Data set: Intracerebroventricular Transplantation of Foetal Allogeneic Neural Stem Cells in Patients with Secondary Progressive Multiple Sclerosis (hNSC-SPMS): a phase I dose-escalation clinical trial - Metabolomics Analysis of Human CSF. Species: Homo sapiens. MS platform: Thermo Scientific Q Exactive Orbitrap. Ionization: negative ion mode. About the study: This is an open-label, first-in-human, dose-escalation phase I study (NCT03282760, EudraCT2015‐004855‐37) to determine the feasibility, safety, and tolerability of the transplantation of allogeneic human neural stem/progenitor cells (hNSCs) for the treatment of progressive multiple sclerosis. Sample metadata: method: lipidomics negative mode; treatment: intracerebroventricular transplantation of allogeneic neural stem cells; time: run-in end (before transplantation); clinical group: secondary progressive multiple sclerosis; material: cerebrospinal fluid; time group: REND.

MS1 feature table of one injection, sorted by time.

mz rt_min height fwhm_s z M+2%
234.1248 2.47 3.1e4 2 - -
262.1556 2.47 3.0e4 3 - -
192.1019 2.47 2.1e4 3 - -
147.0552 2.47 1.8e4 4 - -
277.2179 2.48 3.7e4 4 - -
161.0710 2.48 2.1e4 7 - -
183.1022 2.48 1.8e4 3 - -
148.8179 2.48 1.6e4 3 - -
662.0562 2.49 9.2e4 7 1 -
167.0897 2.49 2.9e4 10 - -
164.0706 2.49 2.0e4 3 - -
636.0370 2.49 6.4e4 8 - -
467.3745 2.49 3.2e4 2 - -
152.0707 2.49 2.9e4 63 - -
255.1344 2.49 2.8e4 3 - -
508.0310 2.49 2.7e4 4 - -
585.0986 2.49 2.2e4 3 - -
171.1131 2.50 4.5e4 5 - -
638.0343 2.50 4.3e4 5 - -
451.0237 2.50 3.5e4 5 - -
226.1439 2.50 3.4e4 4 - -
224.1403 2.50 3.4e4 8 - -
674.1281 2.50 3.3e4 2 - -
172.0971 2.50 3.2e4 127 - -
241.1559 2.50 2.7e4 4 - -
441.0660 2.51 4.4e4 4 - -
203.0291 2.51 3.6e4 10 - -
494.0700 2.51 3.2e4 2 - -
655.4214 2.51 2.9e4 3 - -
126.9036 2.51 2.1e4 2 - -
439.0689 2.51 8.1e4 2 - -
313.0424 2.51 7.7e4 3 - -
213.1492 2.51 5.4e4 30 - -
613.0752 2.51 4.7e4 2 - -
748.1464 2.51 4.0e4 2 - -
132.0442 2.51 2.3e4 3 - -
321.0624 2.52 6.7e4 12 - -
369.3010 2.52 4.3e4 5 - -
270.2523 2.53 3.8e4 7 - -
613.1310 2.55 8.3e4 5 - -
850.2222 2.55 7.9e4 6 - -
167.0438 2.55 7.8e4 6 - -
242.0384 2.55 7.3e4 6 - -
218.0061 2.55 6.9e4 26 - -
243.0355 2.55 5.7e4 11 - -
208.9759 2.55 3.4e4 6 - -
520.1030 2.56 8.9e4 6 - -
653.0872 2.56 7.4e4 5 - -
179.0558 2.56 6.0e4 11 - -
221.1292 2.56 5.1e4 96 - -
467.2864 2.56 4.7e4 22 - -
141.0657 2.56 3.7e4 22 - -
180.1020 2.56 3.7e4 26 - -
168.0657 2.56 2.7e4 17 - -
460.8357 2.58 7.5e4 4 - -
501.0692 2.59 6.9e4 7 - -
849.2205 2.59 5.8e4 5 - -
271.0130 2.59 7.0e4 4 - -
504.1219 2.59 4.9e4 10 - -
197.1290 2.59 4.1e4 5 - -
157.0346 2.59 3.1e4 4 - -
204.1139 2.59 2.2e4 5 - -
303.2332 2.60 7.7e4 4 - -
673.1497 2.60 6.4e4 4 - -
649.1267 2.60 4.6e4 5 - -
358.9932 2.60 4.6e4 5 - -
211.1082 2.61 4.5e4 7 - -
319.0342 2.61 3.8e4 7 - -
598.0812 2.61 6.5e4 9 - -
215.0092 2.62 4.2e4 8 - -
343.0369 2.62 3.9e4 7 - -
191.0817 2.62 2.7e4 2 - -
186.1127 2.62 2.5e4 6 - -
155.0815 2.62 2.4e4 2 - -
417.3225 2.63 8.7e4 4 - -
475.1311 2.63 7.1e4 5 - -
433.1031 2.63 6.2e4 4 - -
283.0292 2.63 4.4e4 6 - -
205.1589 2.63 3.0e4 6 - -
165.2612 2.63 2.8e4 6 - -
316.0576 2.64 6.0e4 5 - -
248.1405 2.64 2.8e4 5 - -
163.0866 2.65 5.8e4 4 - -
226.1442 2.65 5.4e4 6 - -
286.1665 2.65 4.9e4 17 - -
169.0974 2.65 4.3e4 6 - -
202.0291 2.65 4.2e4 4 - -
170.0813 2.65 3.3e4 5 - -
188.1285 2.65 2.9e4 7 - -
224.1284 2.65 2.8e4 3 - -
137.0708 2.65 7.7e4 26 - -
228.1599 2.65 7.6e4 5 - -
236.9919 2.65 6.8e4 17 - -
659.0265 2.65 5.1e4 4 - -
168.1021 2.65 4.0e4 139 - -
179.0816 2.65 3.1e4 6 - -
211.1448 2.65 2.9e4 3 - -
172.0969 2.65 2.8e4 7 - -
138.0547 2.65 2.4e4 5 - -
150.0548 2.65 2.1e4 5 - -
417.0723 2.66 4.5e4 6 - -
157.0860 2.66 4.1e4 16 - -
526.1337 2.66 3.9e4 3 - -
143.1066 2.66 2.7e4 7 - -
699.0763 2.67 7.4e4 8 - -
333.1382 2.67 7.3e4 4 - -
1001.2160 2.67 7.2e4 3 1 81
700.0770 2.67 6.8e4 3 - -
305.9637 2.67 5.8e4 7 - -
267.2327 2.67 4.3e4 5 - -
685.1719 2.67 4.1e4 3 - -
157.0608 2.67 2.6e4 5 - -
437.0254 2.68 9.3e4 6 - -
232.9242 2.68 8.9e4 6 - -
582.3782 2.68 8.1e4 7 - -
531.0466 2.68 7.5e4 5 - -
893.1558 2.68 7.1e4 4 1 74
593.4795 2.68 5.5e4 7 - -
595.1563 2.68 5.0e4 4 - -
130.0397 2.68 4.0e4 4 - -
261.0418 2.68 3.2e4 5 - -
433.0112 2.69 8.4e4 11 - -
397.3322 2.69 7.3e4 3 - -
463.3282 2.69 6.2e4 14 - -
193.0977 2.69 3.3e4 6 - -
655.4219 2.70 9.0e4 9 - -
803.1065 2.70 5.0e4 4 - -
388.0624 2.70 3.6e4 3 - -
651.1061 2.72 8.6e4 10 - -
511.0627 2.72 7.8e4 7 - -
998.2595 2.72 7.1e4 9 - -
997.2585 2.72 5.2e4 9 - -
605.0859 2.73 8.7e4 3 - -
696.1669 2.73 7.0e4 6 - -
159.9456 2.74 9.1e4 8 - -
323.2206 2.74 7.9e4 7 - -
615.1301 2.74 6.7e4 6 - -
222.9338 2.74 6.4e4 4 - -
179.9051 2.74 6.3e4 10 - -
159.9746 2.74 5.5e4 14 - -
243.0356 2.74 5.5e4 7 - -
173.0242 2.74 2.9e4 6 - -
137.0263 2.74 2.8e4 8 - -
126.9037 2.74 2.7e4 4 - -
407.2653 2.75 9.0e4 32 - -
397.2438 2.75 7.7e4 5 - -
575.1068 2.75 7.2e4 10 - -
223.6763 2.75 7.2e4 4 - -
228.2049 2.75 6.9e4 9 - -
598.1310 2.75 6.7e4 4 - -
224.6709 2.75 6.0e4 4 - -
312.4980 2.75 5.7e4 4 - -
301.0411 2.75 5.5e4 12 - -
313.6574 2.75 5.2e4 10 - -
654.0906 2.75 4.3e4 5 - -
192.1137 2.75 3.1e4 7 - -
719.1496 2.75 9.0e4 2 - -
254.8056 2.75 5.4e4 3 - -
999.2576 2.75 5.4e4 7 - -
241.1809 2.75 4.8e4 10 - -
525.2483 2.76 6.9e4 17 - -
1061.1823 2.76 6.8e4 8 - -
683.0920 2.76 6.2e4 3 - -
613.0751 2.76 6.1e4 13 - -
297.5818 2.76 5.4e4 4 - -
411.3485 2.76 3.7e4 6 - -
759.0422 2.79 6.5e4 3 - -
143.0702 2.79 3.0e4 16 - -
502.0883 2.80 8.0e4 4 - -
733.0653 2.80 6.6e4 5 - -
215.0094 2.80 3.4e4 3 - -
212.1287 2.80 3.7e4 5 - -
415.0925 2.81 4.8e4 11 - -
152.0707 2.81 4.3e4 6 - -
179.0818 2.81 3.6e4 6 - -
363.2520 2.82 6.6e4 6 - -
433.0287 2.82 6.1e4 14 - -
451.0224 2.82 5.2e4 3 - -
375.0593 2.82 3.6e4 2 - -
533.4067 2.83 6.4e4 4 - -
985.2049 2.83 6.3e4 7 - -
737.0940 2.83 5.9e4 6 - -
337.3117 2.83 5.8e4 4 - -
255.1346 2.83 2.9e4 3 - -
253.0751 2.84 8.3e4 9 - -
647.1320 2.84 7.5e4 2 - -
436.2063 2.84 6.9e4 17 - -
984.2075 2.84 6.3e4 8 - -
143.0450 2.84 5.5e4 25 - -
197.1288 2.84 4.0e4 6 - -
248.1406 2.84 3.2e4 3 - -
567.0883 2.84 9.0e4 3 - -
595.4933 2.84 7.4e4 6 - -
417.0722 2.84 7.0e4 6 - -
236.1399 2.84 3.9e4 5 - -
168.1020 2.84 3.7e4 3 - -
270.2521 2.85 7.1e4 4 - -
475.1305 2.85 6.3e4 3 - -
164.0821 2.85 5.2e4 38 - -
369.3008 2.87 6.2e4 7 - -
